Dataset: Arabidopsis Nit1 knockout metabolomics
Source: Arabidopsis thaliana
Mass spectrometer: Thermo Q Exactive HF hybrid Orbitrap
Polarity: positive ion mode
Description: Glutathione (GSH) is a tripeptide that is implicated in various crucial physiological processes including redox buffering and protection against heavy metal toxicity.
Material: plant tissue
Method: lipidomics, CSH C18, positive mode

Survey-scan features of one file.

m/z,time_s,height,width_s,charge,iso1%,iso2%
776.5081,197,1.3e6,2,1,39,-
736.4927,198,4.3e6,2,1,49,15
798.5664,198,1.8e6,2,1,33,-
787.4969,198,1.5e6,2,-,-,-
629.4028,198,1.4e6,3,1,36,-
790.5588,198,1.1e6,2,-,-,-
758.4731,198,1.1e6,2,1,63,18
140.0684,198,8.8e5,4,-,-,-
335.2586,198,7.6e5,2,-,-,-
744.5184,198,7.0e5,1,-,-,-
627.4630,198,6.7e5,3,-,-,-
770.5350,198,6.2e5,3,-,-,-
420.2902,198,5.5e5,2,-,-,-
801.5773,198,5.4e5,3,-,-,-
567.4206,198,2.0e6,2,1,46,10
856.5716,198,9.4e5,3,1,56,-
449.2860,198,7.3e5,2,-,-,-
420.7735,198,5.8e5,4,2,49,-
609.4521,198,5.8e5,2,1,37,-
336.3266,199,2.5e6,2,1,22,-
262.2533,199,8.4e5,3,1,24,-
256.2276,199,5.1e5,2,-,-,-
817.4719,199,1.4e6,2,1,41,11
819.4427,199,1.4e6,2,1,42,30
366.2644,199,8.2e5,9,-,-,-
441.7969,199,7.7e5,4,2,76,-
407.3141,200,7.8e5,2,1,27,-
730.4670,200,1.7e6,2,1,39,13
628.1959,200,1.4e6,2,1,56,43
815.5290,200,7.2e5,2,1,49,-
425.3422,200,6.0e5,2,-,-,-
882.5870,201,1.3e6,3,1,55,17
843.5244,201,8.5e5,3,1,49,15
788.5445,201,6.3e5,2,1,39,-
519.3454,201,3.3e6,2,1,33,-
419.3314,201,1.5e6,2,1,32,-
542.4218,201,1.4e6,2,1,39,-
287.2010,201,9.4e5,2,-,-,-
497.3632,201,9.1e5,2,1,37,-
451.3576,201,7.0e5,2,-,-,-
391.3358,201,6.8e5,2,1,27,-
413.3420,202,2.0e6,2,1,33,-
312.3265,202,8.9e5,2,-,-,-
289.2165,202,6.6e5,2,1,17,-
584.4677,202,6.1e5,2,-,-,-
229.1955,202,5.3e5,2,-,-,-
401.3420,202,1.9e6,2,1,33,-
301.1415,203,4.5e6,7,1,18,-
324.2174,203,2.8e6,8,1,21,2
583.3954,203,9.7e5,2,1,39,-
813.5144,203,8.0e5,3,1,67,-
447.3839,203,6.4e5,2,1,25,-
765.4561,203,7.3e5,4,-,-,-
799.5689,203,6.6e5,4,1,26,-
854.5923,204,2.8e6,3,1,54,15
427.7995,204,8.4e5,2,2,54,-
840.5401,204,1.6e6,3,1,49,12
814.5594,204,1.2e6,6,1,45,-
1093.5930,204,6.1e5,2,1,52,-
439.3579,204,5.3e5,2,1,35,-
583.4159,205,5.6e5,3,-,-,-
776.5090,205,5.3e5,2,1,45,-
830.5103,205,1.1e6,2,1,73,-
479.3524,205,1.1e6,3,1,36,-
772.5498,206,3.8e6,4,1,47,14
815.5274,206,7.7e5,2,1,52,-
678.4946,206,6.1e5,2,-,-,-
924.5955,206,5.4e5,2,1,63,-
411.7865,206,5.4e5,11,2,52,-
850.5963,206,3.9e6,3,1,63,18
442.8047,206,1.6e6,3,2,55,-
462.3434,206,1.4e6,2,-,-,-
730.4677,206,1.2e6,2,-,-,-
587.4675,206,7.4e5,2,-,-,-
191.0705,206,7.2e5,3,-,-,-
533.4146,207,4.0e6,2,1,47,-
137.8536,207,3.8e6,2,-,-,-
459.3624,207,3.5e6,2,1,32,5
788.5447,207,2.9e6,3,1,38,11
137.8570,207,2.6e6,2,-,-,-
796.5501,207,2.4e6,3,1,51,-
345.2581,207,2.3e6,2,1,37,-
549.4107,207,2.3e6,2,1,43,-
307.2423,207,2.2e6,2,1,32,-
875.6313,207,2.1e6,2,2,120,-
784.5579,207,1.9e6,2,1,51,-
429.3159,207,1.9e6,2,1,30,-
138.1044,207,1.6e6,2,-,-,-
818.5638,207,1.3e6,2,-,-,-
138.1078,207,1.2e6,2,-,-,-
175.1483,207,1.2e6,2,-,-,-
822.5661,207,1.1e6,6,1,65,14
121.0285,207,1.1e6,2,-,-,-
1119.8539,207,1.1e6,2,1,79,-
471.3628,207,9.7e5,2,-,-,-
145.1013,207,8.5e5,2,-,-,-
411.3047,207,6.9e5,2,-,-,-
128.0621,207,6.4e5,2,-,-,-
349.2533,207,5.7e5,2,-,-,-
321.2579,207,5.7e5,2,-,-,-
333.2580,207,5.6e5,2,-,-,-
492.4048,207,2.3e6,3,1,32,-
167.0340,207,2.1e6,2,-,-,-
261.1486,207,1.2e6,2,-,-,-
435.3223,207,1.1e6,3,1,38,-
627.4793,207,9.7e5,2,1,58,-
464.3735,207,8.7e5,2,1,32,-
591.4175,208,3.9e6,3,2,60,-
812.5443,208,3.1e6,3,1,30,-
823.5184,208,1.4e6,3,1,44,-
834.5273,208,9.8e5,2,-,-,-
209.0810,208,9.7e5,3,-,-,-
803.5444,208,9.1e5,1,-,-,-
811.4977,208,4.3e6,2,1,47,-
770.5338,208,2.9e6,3,1,50,-
794.5332,208,1.3e6,2,1,49,-
341.2847,208,9.9e5,2,-,-,-
953.5817,208,6.4e5,3,1,48,-
969.5764,208,5.7e5,3,-,-,-
888.5727,208,5.3e5,2,-,-,-
228.1052,208,5.2e5,17,-,-,-
416.3739,208,3.9e6,2,1,26,-
458.4208,208,2.3e6,2,1,23,-
456.3693,208,5.6e5,2,-,-,-
831.5245,208,5.4e5,2,-,-,-
424.7941,209,2.0e6,4,2,59,-
259.1908,209,1.1e6,2,-,-,-
434.8069,209,7.3e5,7,-,-,-
798.5642,209,1.4e6,8,1,41,-
486.4313,209,5.3e5,3,1,19,-
824.5434,209,5.1e5,2,1,50,-
848.5813,210,4.0e6,4,1,58,-
861.4806,210,3.6e6,3,1,54,18
855.5031,210,3.1e6,2,-,-,-
806.5364,210,2.2e6,8,-,-,-
782.5411,210,1.5e6,2,1,54,-
584.4218,210,1.1e6,3,-,-,-
826.5667,210,1.1e6,2,1,57,-
550.4167,210,1.1e6,2,-,-,-
613.4833,210,1.0e6,3,-,-,-
712.4923,210,9.0e5,2,1,48,-
754.5025,210,7.9e5,2,1,58,-
614.4908,210,7.6e5,3,-,-,-
214.1272,210,6.7e5,2,-,-,-
762.5177,210,5.9e5,2,-,-,-
796.5499,210,1.7e6,4,1,55,-
413.7836,210,1.2e6,4,2,34,-
421.7812,210,1.1e6,3,2,45,-
443.3891,210,7.8e5,2,-,-,-
877.4855,210,7.0e5,3,1,61,-
774.5653,211,2.3e6,2,1,41,11
824.5821,211,5.6e5,3,1,48,-
557.4209,211,2.7e6,2,1,38,10
764.5324,211,2.1e6,2,1,49,-
782.4996,211,1.9e6,3,1,45,11
477.4099,211,1.2e6,2,1,36,-
298.3109,211,9.0e5,3,-,-,-
593.4577,211,8.8e5,2,1,37,-
816.5372,211,8.7e5,3,1,46,-
832.5712,211,3.1e6,2,1,51,-
760.4898,211,2.6e6,2,1,44,12
757.4298,211,7.2e5,2,1,48,-
335.2585,211,6.9e5,2,-,-,-
337.2743,211,6.5e5,2,-,-,-
787.4529,211,5.9e5,2,1,45,-
836.5844,211,5.7e5,4,1,51,-
325.2209,211,5.5e5,6,-,-,-
505.3899,211,5.5e5,4,-,-,-
415.3576,212,5.1e6,2,1,33,6
813.5135,212,2.7e6,2,1,48,-
312.3265,212,1.0e6,2,1,19,-
728.4876,212,5.9e5,3,-,-,-
301.1413,212,2.5e6,3,1,19,-
413.2667,212,2.0e6,3,1,26,-
403.7706,212,8.6e5,7,2,52,-
368.4258,212,6.7e5,2,1,21,-
780.4816,212,5.8e5,3,1,52,-
772.4897,213,4.6e6,2,1,44,11
479.3738,213,1.4e6,2,1,35,-
847.4745,213,1.2e6,2,1,50,41
884.6023,214,3.8e6,2,1,55,14
807.5392,214,1.2e6,8,-,-,-
770.5333,214,1.2e6,2,1,38,-
772.5497,214,1.1e6,3,1,37,-
187.6235,214,1.1e6,2,-,-,-
409.3795,214,8.9e5,2,1,32,-
842.5163,214,7.1e5,2,1,61,83
187.6289,214,6.7e5,2,-,-,-
159.0113,214,6.0e5,35,-,-,-
420.7733,214,5.3e5,3,2,35,-
421.3105,214,5.1e5,2,-,-,-
231.6420,214,2.0e6,2,2,17,-
954.6159,214,1.7e6,2,1,44,19
335.2584,214,1.7e6,2,1,20,-
231.6494,214,1.3e6,2,-,-,-
307.2271,214,1.2e6,2,-,-,-
947.5138,214,1.1e6,4,1,66,29
231.8927,214,1.0e6,2,-,-,-
567.4414,214,9.6e5,2,-,-,-
816.5403,214,8.7e5,3,1,66,13
232.8806,214,7.6e5,3,-,-,-
953.5982,214,7.1e5,2,-,-,-
782.5341,214,6.7e5,3,1,66,-
231.9001,214,6.7e5,2,-,-,-
685.4430,214,5.6e5,3,1,42,-
747.5040,214,5.5e5,2,1,43,-
408.7735,215,1.1e6,3,2,65,-
828.5394,215,9.4e5,3,1,50,15
427.3577,215,5.4e6,2,1,33,5
494.3846,215,1.9e6,3,1,36,-
364.3580,215,1.5e6,2,1,33,-
800.5443,215,5.9e5,4,1,65,-
788.5455,215,5.4e5,3,-,-,-
830.5918,216,2.8e6,2,1,54,14
160.0760,216,6.5e5,2,-,-,-
812.5061,216,1.2e6,2,-,-,-
461.3632,216,6.2e5,3,1,35,-
597.4135,217,4.3e6,3,1,40,10
301.1414,217,2.8e6,5,1,17,-
592.4582,217,2.3e6,3,1,39,7
395.3677,217,2.3e6,3,1,35,-
413.2667,217,2.1e6,5,1,34,3
473.3188,217,1.7e6,2,1,34,-
790.5594,217,1.6e6,6,1,40,-
1011.6247,217,5.9e5,2,1,48,-
784.5136,217,1.6e6,2,1,49,17
1171.8374,217,9.9e5,2,1,83,25
789.4696,217,8.1e5,2,1,56,18
796.5483,217,7.7e5,3,1,45,-
242.1209,217,5.8e5,35,-,-,-
774.5656,218,2.9e6,2,1,44,13
845.5034,218,1.1e6,3,1,56,18
595.4731,218,1.1e6,2,1,43,-
567.4206,218,6.3e5,3,-,-,-
214.0742,218,5.3e5,9,-,-,-
351.2688,218,4.3e6,2,1,29,-
806.5082,218,4.3e6,2,1,46,13
842.5553,218,3.2e6,3,1,49,14
324.2173,218,2.8e6,17,1,20,-
436.3426,218,2.2e6,6,1,30,-
708.4614,218,2.1e6,2,1,47,11
811.4646,218,1.4e6,2,1,38,12
463.3790,218,1.0e6,2,-,-,-
694.5030,218,1.0e6,2,1,41,-
657.4349,218,8.3e5,2,-,-,-
840.5452,218,7.0e5,3,1,52,-
856.6074,218,6.2e5,3,1,82,-
864.5373,218,6.1e5,3,1,52,-
826.5972,219,2.6e6,3,1,51,17
430.8047,219,1.2e6,4,2,68,-
533.3847,219,1.1e6,2,1,30,-
617.4425,219,7.8e5,2,1,49,-
900.5952,219,6.1e5,3,1,49,-
732.4826,219,5.5e5,2,1,46,-
762.5165,219,4.1e6,3,1,51,20
422.8070,219,7.4e5,4,2,54,-
955.5929,219,5.2e5,3,1,55,-
822.5142,219,1.6e6,3,1,40,-
827.4700,219,1.1e6,3,1,41,-
805.4873,219,8.3e5,2,-,-,-
680.5107,219,6.3e5,3,1,46,-
818.5527,219,5.2e5,2,-,-,-
545.4575,220,2.0e6,3,1,34,-
383.4000,220,1.8e6,3,1,29,-
479.3739,220,8.5e5,4,1,24,-
688.4922,220,6.6e5,3,1,47,-
788.5449,221,4.5e6,2,1,44,-
772.5498,221,3.1e6,3,1,48,-
832.5264,221,2.0e6,4,1,47,-
950.6364,221,1.9e6,2,1,54,11
776.5239,221,1.2e6,3,1,64,-
810.5254,221,1.2e6,2,1,32,-
382.3797,221,9.2e5,2,1,21,-
366.2643,221,8.4e5,18,1,27,-
770.5339,221,8.1e5,3,1,51,-
697.6597,221,7.6e5,2,-,-,-
476.3293,221,6.3e5,2,-,-,-
321.3155,221,5.6e5,2,-,-,-
820.5501,221,2.8e6,2,1,47,20
571.4367,221,1.7e6,2,1,42,-
410.7784,221,1.6e6,3,2,55,-
571.4728,221,8.9e5,3,1,50,-
848.5308,221,8.0e5,2,1,54,-
845.5036,221,7.6e5,3,1,49,-
432.3840,221,6.1e5,3,-,-,-
771.4458,221,5.0e5,2,1,37,-
774.5651,222,3.7e6,2,1,43,10
957.5560,222,1.8e6,3,1,70,20
952.6005,222,9.9e5,3,1,59,-
800.5441,222,9.5e5,2,1,52,-
796.5470,222,6.8e5,3,1,48,-
787.5774,222,6.4e5,2,-,-,-
801.4590,222,5.6e5,3,-,-,-
840.5428,222,5.4e5,3,1,67,-
761.4976,222,5.5e6,2,-,-,-
791.5287,222,4.7e6,2,1,53,15
425.8019,222,3.1e6,4,2,66,-
783.4799,222,2.4e6,2,1,46,11
395.3677,222,2.4e6,3,1,31,-
778.5224,222,1.6e6,2,1,49,22
589.4837,222,1.6e6,3,1,49,-
890.5894,222,1.0e6,3,1,65,-
714.5081,222,9.6e5,3,1,39,-
805.4602,222,7.8e5,2,1,40,-
834.5540,222,6.4e5,1,1,50,49
413.3783,222,6.4e5,3,1,31,-
799.5686,222,5.9e5,6,-,-,-
569.4578,222,5.2e5,4,1,38,-
906.5846,222,5.2e5,2,1,41,-
435.3474,223,1.5e6,2,-,-,-
758.4981,223,7.9e5,5,1,51,-
786.5071,223,7.0e5,2,-,-,-
787.5036,223,6.3e5,3,-,-,-
879.7214,223,3.8e6,2,1,58,-
702.2146,223,2.8e6,2,1,57,48
451.3553,223,2.2e6,2,-,-,-
945.5560,223,3.8e6,3,1,56,15
409.7811,223,1.8e6,3,2,57,-
492.4053,223,1.2e6,3,1,32,-
130.0653,223,1.1e6,2,-,-,-
475.3788,223,8.4e5,2,-,-,-
474.4314,224,6.1e5,2,-,-,-
940.6007,224,5.3e6,2,1,59,20
236.1679,224,1.9e6,56,-,-,-
798.5652,224,1.2e6,5,-,-,-
505.4008,224,1.0e6,3,1,26,-
814.5600,224,7.7e5,4,-,-,-
782.5357,224,7.7e5,5,-,-,-
599.4678,224,6.1e5,2,1,40,-
863.4965,225,4.4e6,3,1,49,16
730.5029,225,2.7e6,2,1,36,15
401.7837,225,2.0e6,3,2,47,-
776.5233,225,1.8e6,3,-,-,-
816.5387,225,1.3e6,4,-,-,-
806.5351,225,1.2e6,4,1,45,-
810.5631,225,1.2e6,5,1,48,-
550.4171,225,1.1e6,2,-,-,-
812.5817,225,8.6e5,2,1,50,-
800.5801,225,7.7e5,2,-,-,-
885.4778,225,7.4e5,3,1,43,-
583.4369,225,7.0e5,3,1,31,-
1116.6688,225,6.8e5,2,1,82,-
902.5810,225,6.2e5,3,1,58,-
403.3004,225,6.1e5,3,-,-,-
790.5511,225,6.0e5,2,-,-,-
886.5721,225,5.8e5,2,1,43,-
214.6313,225,5.3e5,2,-,-,-
857.5190,225,4.1e6,3,-,-,-
533.4144,225,8.3e5,2,1,52,-
459.3628,225,7.4e5,2,1,48,29
137.8536,225,7.0e5,2,-,-,-
307.2424,225,5.5e5,2,-,-,-
345.2581,225,5.3e5,2,-,-,-
389.1349,226,2.9e6,3,1,25,-
879.5014,226,2.4e6,3,1,58,16
726.5079,226,1.6e6,3,1,37,-
567.4207,226,1.4e6,3,-,-,-
613.4267,226,1.4e6,3,1,36,-
667.4322,226,1.3e6,3,1,43,-
300.1450,226,1.0e6,185,-,-,-
646.4447,226,5.5e5,3,-,-,-
772.5497,226,2.5e6,3,1,55,-
409.3293,226,2.0e6,2,1,32,-
404.3739,226,1.7e6,3,1,29,-
387.3473,226,1.5e6,2,-,-,-
684.4306,226,8.2e5,4,1,36,-
767.4712,226,3.8e6,3,1,63,-
784.5127,226,1.1e6,3,1,46,-
519.4050,226,9.1e5,2,-,-,-
722.5130,226,5.9e5,2,-,-,-
337.2741,227,2.0e6,3,-,-,-
860.6018,227,1.9e6,3,1,54,21
306.2794,227,1.4e6,3,-,-,-
595.4732,227,6.4e5,3,1,42,-
714.5077,227,6.0e5,2,1,43,-
757.5514,227,5.8e5,2,-,-,-
408.7734,227,5.7e5,2,-,-,-
808.5502,227,5.4e6,4,1,50,-
585.4124,227,4.9e6,2,1,38,8
559.4367,227,3.7e6,2,1,44,9
404.7785,227,2.0e6,4,2,51,-
820.5236,227,1.8e6,2,1,47,22
766.5487,227,1.7e6,2,1,49,-
506.4212,227,1.4e6,7,1,37,-
1147.8369,227,1.1e6,2,1,63,30
777.5262,227,1.0e6,2,-,-,-
734.4987,227,8.7e5,2,1,38,-
759.4448,227,8.2e5,2,1,58,-
817.5430,227,7.3e5,4,-,-,-
796.5496,227,6.9e5,2,1,51,-
475.4306,227,6.3e5,2,-,-,-
848.5402,227,5.5e5,2,1,36,-
307.2272,227,5.4e5,2,-,-,-
258.0979,227,5.4e5,25,-,-,-
653.3996,227,5.2e5,2,-,-,-
559.4721,228,5.7e5,3,1,41,-
836.5292,228,5.3e5,3,1,42,-
214.1021,228,1.2e6,24,-,-,-
217.0888,228,8.9e5,55,-,-,-
216.0948,228,8.1e5,18,-,-,-
